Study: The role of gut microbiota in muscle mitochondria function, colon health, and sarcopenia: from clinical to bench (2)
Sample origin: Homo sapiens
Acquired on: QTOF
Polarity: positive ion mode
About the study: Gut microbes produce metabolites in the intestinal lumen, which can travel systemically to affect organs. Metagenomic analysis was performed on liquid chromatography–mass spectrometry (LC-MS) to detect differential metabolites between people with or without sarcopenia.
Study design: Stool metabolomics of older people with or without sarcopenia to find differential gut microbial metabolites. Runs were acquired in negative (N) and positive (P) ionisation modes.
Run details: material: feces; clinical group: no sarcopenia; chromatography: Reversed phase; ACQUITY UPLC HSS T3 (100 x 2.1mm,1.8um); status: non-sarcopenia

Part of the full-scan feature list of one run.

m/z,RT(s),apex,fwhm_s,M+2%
112.087,69,6.6e2,8,-
126.066,69,6.4e2,4,-
128.071,69,4.8e2,5,-
201.123,69,4.4e2,5,-
197.093,69,4.1e2,3,-
181.100,69,3.6e2,4,-
289.147,69,3.5e2,2,-
318.167,69,3.0e2,2,-
130.050,69,8.3e2,4,-
148.061,69,5.6e2,3,-
275.124,69,5.0e2,3,-
169.098,69,4.0e2,10,-
178.985,69,3.7e2,21,-
218.103,69,3.4e2,3,-
297.145,69,3.0e2,2,-
286.138,69,2.9e2,5,-
215.102,70,1.4e3,3,-
172.133,70,8.3e2,5,-
240.087,70,6.6e2,13,-
244.122,70,5.5e2,2,-
237.085,70,5.2e2,2,-
211.144,70,4.6e2,10,-
226.147,70,4.3e2,5,-
279.136,70,4.2e2,3,-
65.994,70,2.7e2,3,-
229.119,70,1.1e3,6,-
269.112,70,3.7e2,3,-
158.128,71,6.6e2,5,-
181.017,71,4.5e2,3,-
213.123,71,7.8e2,8,-
77.039,71,6.3e2,4,-
199.027,71,3.3e2,2,-
274.013,72,1.2e3,3,-
181.132,72,9.6e2,10,-
259.049,72,9.1e2,3,-
143.071,72,6.5e2,3,-
97.065,72,6.4e2,4,-
217.064,72,4.2e2,2,-
198.076,72,3.9e2,7,-
176.092,72,2.6e2,2,-
202.144,72,8.1e2,7,-
305.056,72,5.0e2,4,-
188.092,72,4.4e2,7,-
308.082,72,3.5e2,2,-
144.066,73,1.3e3,4,-
158.081,73,9.7e2,4,-
170.081,73,7.4e2,3,-
185.092,73,5.5e2,3,-
183.113,73,5.2e2,4,-
176.065,73,3.1e2,3,-
275.160,73,6.9e2,4,-
140.071,73,5.1e2,7,-
163.123,74,5.3e2,10,-
192.105,74,3.7e2,5,-
247.165,74,3.5e2,2,-
331.233,74,4.9e2,9,-
251.139,74,4.2e2,3,-
215.175,74,3.9e2,3,-
244.128,74,3.7e2,7,-
114.091,74,2.5e2,3,-
209.129,75,1.2e3,6,-
216.159,75,7.5e2,4,-
202.033,75,4.7e2,3,-
221.027,75,4.2e2,3,-
190.144,75,3.3e2,4,-
361.244,75,3.2e2,3,-
132.085,75,1.3e3,3,-
195.113,75,1.1e3,6,-
235.991,75,1.0e3,3,-
239.020,75,9.7e2,4,-
200.072,75,8.1e2,3,-
203.093,75,7.3e2,3,-
283.057,75,5.7e2,2,-
113.994,75,4.2e2,3,-
240.132,75,4.1e2,3,-
303.163,75,2.8e2,4,-
199.082,75,2.6e2,3,-
130.087,76,1.1e3,5,-
102.055,76,7.1e2,6,-
156.980,76,6.0e2,5,-
87.044,76,3.8e2,11,-
184.107,76,3.4e2,5,-
170.092,76,7.2e2,4,-
382.149,76,5.1e2,5,-
171.149,77,6.0e2,5,-
245.150,77,5.7e2,13,-
321.165,77,3.9e2,7,-
168.102,77,2.6e2,3,-
226.108,77,5.4e2,9,-
269.113,77,4.9e2,7,-
218.102,77,4.5e2,3,-
251.074,77,4.5e2,3,-
204.008,77,3.9e2,3,-
427.229,77,3.7e2,2,-
198.112,77,3.3e2,4,-
141.066,77,2.8e2,6,-
223.108,77,2.5e2,3,-
108.045,78,8.6e2,4,-
361.139,78,6.6e2,3,-
192.018,78,5.0e2,2,-
256.166,78,4.1e2,6,-
56.966,78,4.0e2,11,-
288.155,78,3.8e2,4,-
177.993,78,3.2e2,19,-
71.953,78,2.7e2,5,-
267.057,78,6.4e2,3,-
138.092,78,5.0e2,6,-
291.070,78,4.7e2,3,-
176.129,78,4.2e2,5,-
211.109,78,2.9e2,6,-
231.084,79,1.3e3,7,-
111.055,79,8.3e2,4,-
167.057,79,5.2e2,6,-
241.155,79,3.2e2,4,-
118.921,79,3.1e2,9,-
152.057,79,9.1e2,5,-
173.078,79,7.3e2,5,-
166.086,79,4.4e2,5,-
194.082,79,4.3e2,6,-
267.134,79,3.3e2,6,-
129.066,79,3.2e2,2,-
136.931,80,1.2e3,30,-
144.066,80,8.4e2,6,-
179.118,80,6.0e2,8,-
98.962,80,5.0e2,4,-
242.113,80,5.0e2,9,-
138.103,80,4.8e2,4,-
171.981,80,2.9e2,4,-
257.149,80,4.4e2,5,-
186.124,80,3.8e2,8,-
217.118,80,3.8e2,5,-
208.096,80,2.9e2,6,-
95.061,80,2.5e2,2,-
157.116,81,7.0e2,6,-
125.071,81,6.7e2,7,-
273.144,81,5.0e2,6,-
98.061,81,4.8e2,17,-
238.106,81,3.1e2,4,-
127.086,81,3.0e2,2,-
241.120,81,5.7e2,9,-
167.081,81,5.4e2,7,-
100.076,81,4.6e2,11,-
239.102,81,4.0e2,9,-
317.181,81,3.7e2,3,-
128.071,81,2.8e2,2,-
198.087,81,7.8e2,7,-
110.060,81,3.5e2,5,-
145.170,81,3.5e2,17,-
258.992,81,2.6e2,4,-
160.097,82,1.2e3,4,-
253.118,82,8.0e2,6,-
142.087,82,4.6e2,4,-
199.108,82,3.1e2,3,-
221.129,82,5.4e2,8,-
210.112,82,3.3e2,13,-
259.129,82,2.9e2,4,-
252.084,83,1.3e3,5,-
112.076,83,3.4e2,3,-
114.091,83,4.0e2,12,-
111.984,83,3.1e2,3,-
126.066,84,5.1e2,4,-
283.128,84,3.8e2,8,-
151.062,84,1.3e3,4,-
300.145,84,5.8e2,16,-
111.044,84,5.3e2,10,-
494.209,84,5.2e2,6,-
240.124,84,5.0e2,9,-
55.055,84,3.4e2,4,-
229.118,85,1.4e3,6,-
131.154,85,6.1e2,30,-
188.128,85,4.2e2,5,-
375.212,85,3.3e2,4,-
194.118,85,2.9e2,5,-
127.050,85,4.3e2,8,-
272.124,85,3.6e2,5,-
181.026,85,3.3e2,2,-
113.071,85,3.0e2,3,-
150.055,86,7.2e2,5,-
141.066,86,3.5e2,6,-
267.097,86,1.2e3,6,-
189.124,86,6.2e2,6,-
160.107,86,4.9e2,5,-
190.144,86,4.4e2,3,-
91.015,86,3.0e2,3,-
352.139,87,6.3e2,9,-
114.127,87,3.8e2,9,-
69.070,87,3.1e2,4,-
130.050,87,4.8e2,10,-
226.068,87,3.8e2,5,-
126.092,88,9.0e2,5,-
294.181,88,5.1e2,9,-
159.077,88,4.8e2,8,-
241.094,88,3.9e2,3,-
259.201,88,6.1e2,6,-
143.118,88,4.5e2,4,-
204.086,88,3.9e2,6,-
100.944,88,3.7e2,7,-
61.527,88,2.5e2,4,-
174.149,89,7.6e2,8,-
181.017,89,5.3e2,3,-
173.079,89,3.5e2,3,-
259.048,89,8.1e2,5,-
150.077,89,7.1e2,5,-
181.059,89,4.6e2,6,-
226.119,89,3.4e2,2,-
115.953,89,2.7e2,2,-
95.061,90,1.3e3,7,-
230.150,90,8.0e2,6,-
115.087,90,6.8e2,5,-
157.097,90,6.5e2,4,-
239.138,90,6.4e2,11,-
282.144,90,5.6e2,4,-
179.079,90,4.4e2,4,-
242.186,90,4.0e2,5,-
198.062,90,3.6e2,2,-
285.154,90,3.1e2,6,-
112.087,90,9.7e2,6,-
224.128,90,6.8e2,6,-
152.057,90,5.7e2,5,-
107.061,90,5.2e2,4,-
137.071,91,9.0e2,5,-
166.097,91,6.5e2,10,-
78.968,91,3.6e2,3,-
253.054,91,7.1e2,4,-
108.068,91,2.5e2,3,-
156.040,92,7.0e2,5,-
231.072,92,6.9e2,5,-
295.079,92,4.8e2,5,-
255.143,92,4.7e2,12,-
227.102,92,1.1e3,5,-
205.970,92,6.6e2,4,-
231.144,92,5.7e2,7,-
71.953,92,4.0e2,51,-
127.956,92,3.4e2,6,-
181.097,93,7.6e2,13,-
273.096,93,5.1e2,5,-
246.995,93,4.8e2,2,-
283.983,93,3.7e2,3,-
265.191,93,3.7e2,5,-
245.185,93,3.5e2,5,-
287.972,93,3.2e2,2,-
244.166,93,3.0e2,3,-
307.168,93,7.8e2,8,-
302.170,93,4.1e2,7,-
69.516,93,3.9e2,7,-
217.191,94,4.6e2,3,-
143.069,94,3.8e2,3,-
318.164,94,2.9e2,6,-
179.118,94,8.9e2,7,-
214.117,94,6.2e2,11,-
177.949,94,4.6e2,59,-
166.049,94,2.5e2,4,-
245.161,95,1.3e3,6,-
126.022,95,4.8e2,56,-
114.091,95,4.6e2,5,-
240.126,95,3.4e2,4,-
158.081,95,1.1e3,8,-
183.113,95,7.2e2,7,-
220.137,95,4.2e2,4,-
100.076,96,8.6e2,9,-
281.150,96,3.8e2,8,-
94.041,96,3.1e2,7,-
157.974,96,8.7e2,50,-
181.072,96,6.5e2,5,-
184.060,96,5.5e2,10,-
104.993,96,4.6e2,75,-
138.092,96,4.2e2,6,-
280.104,96,3.4e2,3,-
82.998,97,1.3e3,77,-
183.052,97,1.2e3,5,-
247.165,97,8.9e2,4,-
151.123,97,7.4e2,7,-
186.058,97,5.8e2,4,-
188.128,97,5.3e2,3,-
322.178,97,4.4e2,4,-
387.126,97,4.0e2,3,-
124.076,97,3.6e2,4,-
108.962,97,2.7e2,8,-
382.149,97,1.1e3,4,-
267.135,97,5.1e2,9,-
223.106,97,3.0e2,4,-
150.091,97,2.6e2,4,-
216.123,98,6.2e2,6,-
257.150,98,5.7e2,3,-
208.096,98,3.1e2,6,-
145.170,98,2.6e2,6,-
224.092,98,2.6e2,4,-
180.102,98,8.0e2,7,-
288.192,98,4.1e2,2,-
220.118,98,2.7e2,3,-
70.981,99,9.7e2,72,-
163.087,99,6.0e2,6,-
331.950,99,4.4e2,28,-
100.944,99,4.0e2,13,-
259.175,99,3.5e2,3,-
300.106,99,3.1e2,3,-
200.139,99,7.0e2,5,-
200.092,99,5.0e2,19,-
297.153,99,4.5e2,4,-
142.954,99,3.6e2,14,-
210.114,99,3.2e2,4,-
70.958,100,8.6e2,71,-
131.930,100,7.4e2,56,-
212.091,100,7.3e2,14,-
168.064,100,4.8e2,9,-
221.090,100,4.6e2,5,-
289.939,100,4.3e2,14,-
189.992,100,3.5e2,12,-
197.128,100,2.8e2,4,-
211.107,100,8.2e2,8,-
194.165,100,7.8e2,8,-
145.008,100,7.7e2,65,-
112.953,100,6.7e2,41,-
196.952,100,4.2e2,32,-
272.937,100,3.5e2,5,-
331.197,100,2.8e2,2,-
242.150,101,6.5e2,7,-
146.081,101,6.2e2,3,-
180.088,101,5.5e2,4,-
182.081,101,5.0e2,12,-
254.102,101,2.9e2,4,-
225.121,101,7.8e2,7,-
142.061,101,4.5e2,3,-
153.979,101,4.0e2,56,-
277.075,101,3.9e2,6,-
159.970,101,3.4e2,24,-
244.128,101,3.3e2,9,-
158.020,101,2.6e2,6,-
142.976,102,9.8e2,162,-
113.964,102,6.8e2,71,-
200.023,102,3.9e2,13,-
96.962,102,3.8e2,23,-
85.029,102,3.5e2,7,-
138.056,102,3.2e2,5,-
128.950,102,3.1e2,3,-
70.943,102,2.9e2,5,-
228.134,102,2.8e2,3,-
235.108,102,2.7e2,4,-
223.109,102,2.7e2,3,-
224.102,102,5.8e2,5,-
190.144,102,4.4e2,5,-
132.958,102,3.8e2,35,-
206.092,102,3.8e2,3,-
159.993,102,3.8e2,28,-
193.133,102,3.4e2,3,-
78.023,102,3.3e2,14,-
197.090,102,2.7e2,2,-
130.087,103,8.5e2,12,-
174.964,103,6.9e2,53,-
171.981,103,5.6e2,14,-
158.937,103,5.2e2,53,-
119.035,103,5.1e2,2,-
122.096,103,4.1e2,7,-
115.953,103,3.8e2,12,-
204.123,103,3.7e2,2,-
175.107,103,3.1e2,3,-
215.139,103,8.1e2,25,-
226.069,103,4.5e2,9,-
157.133,103,4.4e2,5,-
245.982,104,7.8e2,4,-
152.986,104,7.0e2,5,-
281.113,104,4.2e2,7,-
87.044,104,3.7e2,7,-
81.034,104,2.4e2,5,-
143.118,104,6.5e2,6,-
196.106,104,4.2e2,3,-
186.077,104,4.0e2,3,-
201.123,104,3.5e2,4,-
210.075,104,3.2e2,4,-
245.150,105,1.1e3,4,-
112.076,105,1.0e3,6,-
101.060,105,9.2e2,6,-
170.003,105,8.7e2,3,-
241.118,105,5.7e2,11,-
239.113,105,5.6e2,3,-
311.160,105,4.5e2,4,-
111.044,105,4.3e2,11,-
74.061,105,3.8e2,6,-
280.202,105,3.7e2,3,-
285.155,105,3.5e2,4,-
185.129,105,2.9e2,4,-
217.038,105,5.6e2,5,-
56.966,105,4.7e2,43,-
206.034,105,4.5e2,2,-
187.081,105,4.1e2,2,-
318.164,105,3.7e2,4,-
61.527,105,3.2e2,5,-
142.123,105,3.0e2,4,-
83.050,105,2.7e2,2,-
141.054,106,6.0e2,3,-
128.046,106,3.3e2,3,-
127.074,106,2.6e2,2,-
255.134,106,1.0e3,6,-
255.084,106,1.0e3,4,-
170.081,106,8.8e2,10,-
279.169,106,6.2e2,7,-
192.123,106,5.9e2,3,-
214.107,106,4.8e2,3,-
265.190,106,4.7e2,5,-
241.069,106,2.9e2,3,-
